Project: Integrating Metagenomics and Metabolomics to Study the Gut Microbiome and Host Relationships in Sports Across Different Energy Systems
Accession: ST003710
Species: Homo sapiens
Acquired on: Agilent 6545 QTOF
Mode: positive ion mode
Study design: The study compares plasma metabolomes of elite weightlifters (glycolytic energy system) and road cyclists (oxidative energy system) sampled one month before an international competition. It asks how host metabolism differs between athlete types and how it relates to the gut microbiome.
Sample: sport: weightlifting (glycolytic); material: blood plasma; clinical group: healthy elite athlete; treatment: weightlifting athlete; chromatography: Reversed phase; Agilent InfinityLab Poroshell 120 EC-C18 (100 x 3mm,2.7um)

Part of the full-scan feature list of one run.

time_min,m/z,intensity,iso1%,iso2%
14.19,121.065,4.7e3,-,-
14.19,658.511,4.2e3,43,-
14.19,251.047,3.9e3,-,-
14.19,425.363,3.1e3,-,-
14.19,281.153,2.0e3,-,-
14.19,574.397,1.9e3,-,-
14.19,800.534,1.9e3,-,-
14.19,102.955,1.7e3,-,-
14.19,520.336,1.5e3,-,-
14.19,600.471,1.3e3,-,-
14.19,177.113,1.2e3,-,-
14.20,297.083,7.0e3,-,-
14.20,465.357,6.3e3,28,-
14.20,371.102,5.0e3,-,-
14.20,225.043,4.3e3,-,-
14.20,352.339,3.3e3,-,-
14.20,224.064,3.2e3,-,-
14.20,355.071,2.6e3,-,-
14.20,575.393,2.3e3,-,-
14.20,502.329,1.9e3,-,-
14.20,473.324,1.8e3,-,-
14.20,125.000,1.7e3,-,-
14.20,433.332,1.6e3,-,-
14.20,536.402,1.2e3,-,-
14.20,932.502,1.2e3,-,-
14.20,459.307,1.1e3,-,-
14.22,335.295,8.0e3,21,-
14.22,508.276,7.9e3,-,-
14.22,501.394,7.8e3,36,-
14.22,541.387,5.3e3,-,-
14.22,521.421,4.9e3,-,-
14.22,771.574,1.9e3,-,-
14.22,352.357,1.9e3,-,-
14.22,123.117,1.8e3,-,-
14.22,337.166,1.5e3,-,-
14.22,133.123,1.4e3,-,-
14.22,946.464,1.3e3,-,-
14.22,824.609,1.2e3,-,-
14.22,752.557,1.2e3,-,-
14.22,118.096,1.1e3,-,-
